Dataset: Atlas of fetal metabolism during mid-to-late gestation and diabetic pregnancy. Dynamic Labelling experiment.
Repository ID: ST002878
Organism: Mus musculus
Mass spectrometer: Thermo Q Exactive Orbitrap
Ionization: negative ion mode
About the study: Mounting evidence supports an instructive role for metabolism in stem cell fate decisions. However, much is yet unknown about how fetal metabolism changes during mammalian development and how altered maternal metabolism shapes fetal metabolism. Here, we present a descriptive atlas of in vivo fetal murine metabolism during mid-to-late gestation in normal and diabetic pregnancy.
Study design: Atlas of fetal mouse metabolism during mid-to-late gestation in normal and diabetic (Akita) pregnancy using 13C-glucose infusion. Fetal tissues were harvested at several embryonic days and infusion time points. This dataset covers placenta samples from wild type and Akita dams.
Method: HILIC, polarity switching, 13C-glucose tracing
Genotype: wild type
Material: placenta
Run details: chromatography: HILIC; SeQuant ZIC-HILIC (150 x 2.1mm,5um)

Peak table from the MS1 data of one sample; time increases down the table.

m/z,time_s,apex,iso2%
229.0820,517,1.2e5,-
345.0093,517,7.8e4,-
337.0546,517,7.4e4,-
250.0065,517,6.9e4,-
239.0159,517,4.9e4,-
746.2822,517,3.8e4,-
261.0279,517,3.7e4,-
339.0780,517,2.5e4,-
120.0110,517,2.2e4,-
172.9689,517,1.4e4,-
174.9457,520,2.2e5,-
324.9446,520,1.9e5,-
118.0213,520,1.8e5,-
272.8825,520,1.4e5,-
119.0246,520,1.3e5,-
228.9565,520,1.1e5,-
73.0281,520,1.0e5,-
192.0168,520,1.0e5,-
120.9794,520,9.6e4,-
103.0387,520,8.7e4,-
327.9838,520,8.6e4,-
469.9846,520,6.8e4,-
313.0436,520,6.1e4,-
288.0052,520,6.1e4,-
448.1118,520,5.8e4,-
136.9900,520,5.7e4,-
327.9548,520,5.4e4,-
150.0386,520,5.0e4,-
391.9795,520,2.2e4,-
180.0323,520,2.0e4,-
124.0390,520,1.8e4,-
133.9904,520,1.7e4,-
503.9980,523,1.9e5,-
650.0364,523,1.6e5,-
346.0547,523,1.4e5,-
341.9977,523,1.3e5,-
710.0464,523,1.3e5,-
111.0186,523,1.2e5,-
494.0457,523,9.8e4,-
631.0642,523,8.7e4,-
249.9774,523,8.5e4,-
644.0282,523,7.7e4,-
839.1414,523,5.4e4,-
313.0033,523,4.9e4,-
431.0374,523,3.7e4,-
588.0738,523,3.6e4,-
172.9914,523,2.5e4,-
261.0672,523,2.3e4,-
616.1480,527,2.0e5,-
202.0710,527,2.0e5,-
307.1503,527,1.2e5,-
405.1003,527,6.6e4,-
313.1707,527,4.8e4,-
461.1589,527,2.7e4,-
141.0014,527,2.0e4,-
240.0174,530,2.1e5,-
341.1077,530,1.9e5,-
503.1603,530,1.8e5,-
438.9831,530,1.7e5,-
201.0369,530,1.5e5,-
171.0398,530,1.4e5,-
266.0874,530,1.1e5,-
589.0214,530,1.1e5,-
118.0496,530,1.0e5,-
396.1135,530,9.6e4,-
265.1473,530,8.6e4,-
292.0668,530,8.1e4,-
190.0345,530,7.3e4,-
189.0505,530,7.1e4,-
395.0626,530,7.1e4,-
425.1289,530,6.1e4,-
220.0817,530,5.5e4,-
221.0657,530,5.4e4,-
248.0766,530,5.3e4,-
141.0178,530,5.1e4,-
324.9938,530,4.8e4,-
159.0286,530,4.8e4,-
277.1836,530,4.7e4,-
201.9851,530,4.0e4,-
329.0544,530,3.9e4,-
215.0551,530,3.5e4,-
410.9619,530,3.3e4,-
97.0281,530,3.0e4,-
311.1679,530,2.9e4,-
392.9518,530,2.6e4,-
325.1834,530,2.4e4,-
205.1587,530,2.0e4,-
305.2148,530,2.0e4,-
78.9655,530,1.9e4,-
260.0881,533,2.4e5,-
328.0601,533,2.2e5,-
138.9788,533,1.8e5,-
102.0264,533,1.8e5,-
146.0445,533,1.4e5,-
113.0230,533,1.2e5,-
406.0373,533,1.2e5,-
384.9654,533,1.2e5,-
355.9322,533,1.1e5,-
383.1184,533,1.0e5,-
125.0230,533,9.6e4,-
392.0118,533,8.3e4,-
215.0317,533,8.2e4,-
103.0298,533,8.0e4,-
296.9644,533,6.9e4,-
218.9872,533,6.4e4,-
177.0392,533,5.5e4,-
399.0450,533,5.3e4,-
228.0269,533,5.0e4,-
160.0237,533,4.6e4,-
103.0023,533,4.4e4,-
264.0354,533,4.3e4,-
140.9852,533,4.0e4,-
163.0234,533,4.0e4,-
323.0772,533,3.5e4,-
331.0710,533,3.2e4,-
321.9618,533,3.0e4,-
88.9867,533,2.8e4,-
157.0605,533,2.8e4,-
281.0871,533,2.7e4,-
215.0664,533,2.6e4,-
187.0600,533,2.2e4,-
169.0858,533,2.0e4,-
422.0489,536,2.0e5,-
464.0045,536,1.9e5,-
585.0493,536,1.8e5,-
563.0672,536,1.8e5,-
201.0506,536,1.7e5,-
241.9592,536,1.6e5,-
318.9858,536,1.5e5,-
161.9924,536,1.4e5,-
607.0315,536,1.3e5,-
467.0895,536,1.2e5,-
370.0298,536,1.0e5,-
485.9866,536,9.0e4,-
407.1061,536,8.1e4,-
350.0487,536,8.0e4,-
276.0829,536,7.6e4,-
322.9861,536,7.4e4,-
141.0076,536,5.9e4,-
444.9701,536,5.2e4,-
460.0048,536,5.0e4,-
362.9787,536,4.7e4,-
630.1170,536,4.3e4,-
605.1917,536,3.8e4,-
189.0757,536,2.6e4,-
171.0762,536,1.9e4,-
263.9413,540,8.5e4,-
231.0263,540,6.3e4,-
228.0616,540,5.9e4,-
180.0030,540,5.9e4,-
281.9519,540,2.9e4,-
400.9883,543,2.3e5,-
622.0672,543,1.8e5,-
279.9442,543,1.5e5,-
312.8902,543,1.4e5,-
221.0592,543,8.3e4,-
291.0827,543,7.1e4,-
246.0723,543,5.3e4,-
302.0639,543,4.9e4,-
316.0137,543,3.8e4,-
275.9438,543,3.5e4,-
136.0224,546,2.4e5,-
357.9465,546,2.3e5,-
314.8793,546,2.2e5,-
140.9160,546,2.0e5,-
601.1369,546,1.9e5,-
117.0085,546,1.4e5,-
296.8685,546,1.2e5,-
377.9207,546,1.1e5,-
335.9647,546,1.0e5,-
379.9283,546,8.4e4,-
208.0275,546,7.8e4,-
455.9233,546,7.4e4,-
210.0067,546,5.8e4,-
280.0125,546,5.4e4,-
477.9047,546,4.9e4,-
336.9987,546,2.0e4,-
196.8937,549,2.4e5,-
322.0437,549,2.3e5,-
158.9240,549,2.0e5,-
414.8447,549,1.7e5,-
412.8809,549,1.5e5,-
178.8831,549,1.0e5,-
133.0068,549,9.5e4,-
238.8933,549,8.1e4,-
434.8629,549,7.8e4,-
98.9724,549,6.9e4,-
457.8862,549,6.5e4,-
436.8265,549,6.4e4,-
512.8208,549,5.7e4,-
232.9013,549,4.9e4,-
454.8371,549,4.5e4,-
330.8785,549,4.3e4,-
532.8392,549,3.8e4,-
196.9496,549,3.7e4,-
534.8020,549,3.6e4,-
416.9643,549,3.2e4,-
504.0100,549,2.9e4,-
378.8856,549,2.4e4,-
296.8939,549,2.2e4,-
